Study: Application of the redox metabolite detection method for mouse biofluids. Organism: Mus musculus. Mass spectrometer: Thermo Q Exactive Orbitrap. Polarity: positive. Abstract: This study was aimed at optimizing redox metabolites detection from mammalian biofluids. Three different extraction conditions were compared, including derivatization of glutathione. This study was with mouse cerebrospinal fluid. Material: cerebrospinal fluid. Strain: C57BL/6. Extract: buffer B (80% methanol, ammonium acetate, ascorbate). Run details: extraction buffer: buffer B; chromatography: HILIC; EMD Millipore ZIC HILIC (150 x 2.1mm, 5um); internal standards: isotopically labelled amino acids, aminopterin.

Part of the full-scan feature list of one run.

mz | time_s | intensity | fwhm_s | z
413.265 | 535 | 4.6e4 | 36 | -
184.045 | 535 | 4.4e4 | 23 | -
425.287 | 535 | 4.3e4 | 26 | -
339.059 | 535 | 3.8e4 | 15 | -
155.154 | 535 | 3.5e4 | 21 | -
232.042 | 535 | 3.5e4 | 14 | -
577.413 | 535 | 3.4e4 | 17 | -
457.157 | 535 | 3.4e4 | 29 | -
471.104 | 535 | 3.3e4 | 11 | -
535.264 | 535 | 3.3e4 | 15 | -
399.080 | 535 | 3.3e4 | 26 | -
198.112 | 535 | 3.2e4 | 72 | -
117.076 | 535 | 3.2e4 | 24 | -
216.066 | 535 | 3.1e4 | 27 | -
116.107 | 535 | 3.1e4 | 54 | -
279.180 | 535 | 2.9e4 | 17 | -
335.094 | 535 | 2.9e4 | 14 | -
185.117 | 535 | 2.8e4 | 86 | -
125.107 | 535 | 2.8e4 | 72 | -
225.034 | 535 | 2.5e4 | 30 | -
279.038 | 535 | 2.5e4 | 12 | -
212.164 | 535 | 2.4e4 | 21 | -
477.397 | 535 | 2.4e4 | 29 | -
156.102 | 535 | 2.2e4 | 33 | -
317.149 | 535 | 2.1e4 | 14 | -
360.977 | 535 | 1.9e4 | 8 | -
238.180 | 535 | 1.8e4 | 15 | -
223.169 | 535 | 1.8e4 | 14 | -
261.120 | 536 | 7.3e4 | 20 | -
255.144 | 536 | 6.3e4 | 17 | -
140.002 | 536 | 6.1e4 | 36 | -
198.097 | 536 | 5.9e4 | 30 | -
268.103 | 536 | 4.5e4 | 24 | -
109.101 | 536 | 3.2e4 | 228 | -
132.117 | 538 | 6.1e4 | 18 | -
434.027 | 538 | 5.1e4 | 20 | -
221.003 | 538 | 2.9e4 | 14 | -
103.955 | 538 | 2.0e4 | 18 | -
586.091 | 539 | 5.6e4 | 14 | -
281.029 | 539 | 5.4e4 | 12 | -
132.036 | 541 | 7.5e4 | 11 | -
158.996 | 541 | 3.8e4 | 30 | -
142.035 | 541 | 3.1e4 | 38 | -
407.075 | 541 | 3.0e4 | 9 | -
412.033 | 541 | 3.0e4 | 8 | -
127.086 | 541 | 2.7e4 | 53 | -
398.058 | 541 | 2.4e4 | 18 | -
385.003 | 542 | 7.9e4 | 17 | -
495.075 | 542 | 7.1e4 | 9 | -
322.999 | 542 | 6.6e4 | 12 | -
390.105 | 542 | 5.9e4 | 15 | -
86.060 | 542 | 5.8e4 | 42 | -
187.993 | 542 | 4.2e4 | 17 | -
132.085 | 542 | 3.8e4 | 17 | -
157.170 | 542 | 3.7e4 | 39 | -
222.112 | 542 | 3.5e4 | 57 | -
462.957 | 542 | 3.4e4 | 8 | -
99.055 | 542 | 3.2e4 | 11 | -
244.190 | 542 | 3.1e4 | 62 | -
432.237 | 542 | 3.0e4 | 32 | -
72.056 | 542 | 3.0e4 | 12 | -
553.025 | 542 | 3.0e4 | 6 | -
119.045 | 542 | 2.7e4 | 14 | -
170.092 | 542 | 2.5e4 | 11 | -
132.094 | 542 | 2.2e4 | 8 | -
637.002 | 542 | 2.1e4 | 15 | -
378.979 | 544 | 6.9e4 | 17 | -
615.021 | 544 | 6.7e4 | 11 | -
403.013 | 544 | 5.5e4 | 21 | -
344.032 | 544 | 4.5e4 | 17 | -
370.051 | 544 | 4.4e4 | 15 | -
314.146 | 544 | 3.6e4 | 9 | -
138.055 | 544 | 2.8e4 | 9 | -
441.979 | 544 | 2.7e4 | 11 | -
516.019 | 544 | 2.7e4 | 18 | -
127.112 | 544 | 2.0e4 | 9 | -
251.070 | 544 | 1.9e4 | 8 | -
247.956 | 545 | 4.9e4 | 12 | -
107.070 | 545 | 3.8e4 | 57 | -
316.982 | 545 | 3.6e4 | 15 | -
157.122 | 545 | 3.2e4 | 64 | -
494.078 | 545 | 2.8e4 | 9 | -
213.185 | 545 | 2.6e4 | 12 | -
354.284 | 545 | 2.5e4 | 6 | -
169.170 | 545 | 2.3e4 | 11 | -
404.235 | 545 | 2.1e4 | 11 | -
139.075 | 547 | 3.8e4 | 47 | -
160.120 | 547 | 3.3e4 | 42 | -
273.009 | 547 | 3.1e4 | 17 | -
126.055 | 547 | 2.9e4 | 83 | -
328.054 | 547 | 2.9e4 | 18 | -
168.138 | 547 | 2.8e4 | 11 | -
123.080 | 547 | 2.8e4 | 32 | -
574.079 | 547 | 2.4e4 | 8 | -
415.042 | 548 | 7.8e4 | 50 | -
349.108 | 548 | 5.4e4 | 12 | -
649.968 | 548 | 5.4e4 | 11 | -
229.235 | 548 | 3.7e4 | 76 | -
130.032 | 548 | 3.6e4 | 15 | -
400.253 | 548 | 3.5e4 | 50 | -
185.960 | 548 | 3.4e4 | 20 | -
166.107 | 548 | 3.2e4 | 11 | -
275.257 | 548 | 2.5e4 | 23 | -
191.111 | 548 | 2.2e4 | 15 | -
378.038 | 550 | 7.2e4 | 17 | -
456.950 | 550 | 4.9e4 | 11 | -
206.067 | 550 | 4.7e4 | 12 | -
130.060 | 550 | 4.6e4 | 11 | -
111.055 | 550 | 3.8e4 | 38 | -
587.972 | 550 | 3.7e4 | 14 | -
111.117 | 550 | 3.6e4 | 48 | -
294.060 | 550 | 3.6e4 | 8 | -
130.039 | 550 | 3.5e4 | 14 | -
308.018 | 550 | 3.5e4 | 14 | -
149.083 | 550 | 3.4e4 | 17 | -
225.196 | 550 | 3.3e4 | 81 | -
316.042 | 550 | 3.0e4 | 14 | -
193.122 | 550 | 2.9e4 | 71 | -
118.068 | 550 | 2.9e4 | 72 | -
445.119 | 550 | 2.7e4 | 62 | -
291.252 | 550 | 2.7e4 | 47 | -
278.247 | 550 | 2.6e4 | 21 | -
212.164 | 550 | 2.2e4 | 30 | -
130.089 | 551 | 7.5e4 | 15 | -
356.057 | 551 | 4.4e4 | 12 | -
101.060 | 551 | 3.9e4 | 65 | -
131.118 | 551 | 3.6e4 | 63 | -
609.027 | 551 | 3.6e4 | 8 | -
686.198 | 551 | 3.5e4 | 18 | -
464.143 | 551 | 3.1e4 | 93 | -
252.123 | 551 | 3.1e4 | 112 | -
169.086 | 551 | 2.9e4 | 74 | -
159.149 | 551 | 2.8e4 | 82 | -
144.065 | 553 | 6.4e4 | 12 | -
292.041 | 553 | 5.4e4 | 20 | -
121.101 | 553 | 2.7e4 | 17 | -
185.154 | 553 | 2.3e4 | 59 | -
280.162 | 553 | 2.1e4 | 26 | -
183.149 | 554 | 7.4e4 | 48 | -
361.365 | 554 | 7.4e4 | 23 | -
315.114 | 554 | 6.5e4 | 14 | -
394.016 | 554 | 6.1e4 | 14 | -
358.979 | 554 | 5.8e4 | 27 | -
417.039 | 554 | 5.4e4 | 29 | -
118.086 | 554 | 4.9e4 | 24 | -
252.159 | 554 | 4.8e4 | 27 | -
150.128 | 554 | 4.4e4 | 86 | -
562.066 | 554 | 4.3e4 | 8 | -
471.104 | 554 | 4.0e4 | 18 | -
573.491 | 554 | 3.8e4 | 81 | -
133.061 | 554 | 3.8e4 | 15 | -
164.128 | 554 | 3.8e4 | 14 | -
87.092 | 554 | 3.7e4 | 42 | -
520.435 | 554 | 3.6e4 | 33 | -
568.084 | 554 | 3.6e4 | 6 | -
431.383 | 554 | 3.5e4 | 14 | -
277.179 | 554 | 3.4e4 | 47 | -
126.103 | 554 | 3.2e4 | 44 | -
217.107 | 554 | 3.1e4 | 56 | -
153.127 | 554 | 3.0e4 | 167 | -
300.201 | 554 | 3.0e4 | 60 | -
535.264 | 554 | 2.6e4 | 18 | -
147.087 | 556 | 7.8e4 | 12 | -
130.010 | 556 | 6.7e4 | 11 | -
170.055 | 556 | 6.4e4 | 9 | -
85.048 | 556 | 5.3e4 | 21 | -
267.076 | 556 | 5.1e4 | 12 | -
521.125 | 556 | 5.0e4 | 11 | -
556.440 | 556 | 4.1e4 | 48 | -
457.157 | 556 | 3.8e4 | 11 | -
685.201 | 556 | 3.4e4 | 175 | -
499.143 | 556 | 3.3e4 | 9 | -
147.088 | 556 | 3.0e4 | 6 | -
103.956 | 556 | 2.9e4 | 53 | -
167.022 | 556 | 2.8e4 | 6 | -
147.126 | 556 | 2.5e4 | 9 | -
188.129 | 556 | 2.2e4 | 29 | -
98.984 | 557 | 4.9e4 | 57 | -
220.177 | 557 | 3.7e4 | 74 | -
120.044 | 557 | 3.4e4 | 175 | -
280.104 | 557 | 3.2e4 | 148 | -
167.081 | 557 | 2.7e4 | 41 | -
153.102 | 557 | 2.1e4 | 29 | -
189.123 | 559 | 4.7e4 | 23 | -
362.211 | 559 | 4.2e4 | 23 | -
162.099 | 559 | 4.0e4 | 92 | -
476.321 | 559 | 3.6e4 | 32 | -
261.144 | 559 | 3.5e4 | 14 | -
181.122 | 559 | 2.8e4 | 53 | -
203.034 | 559 | 1.9e4 | 9 | -
209.038 | 560 | 7.9e4 | 14 | -
250.051 | 560 | 7.7e4 | 14 | -
174.087 | 560 | 5.9e4 | 14 | -
225.016 | 560 | 5.4e4 | 14 | -
266.042 | 560 | 5.1e4 | 12 | -
132.102 | 560 | 3.1e4 | 54 | -
336.310 | 560 | 3.0e4 | 45 | -
122.060 | 560 | 2.7e4 | 18 | -
246.998 | 560 | 2.5e4 | 11 | -
405.299 | 560 | 2.4e4 | 15 | -
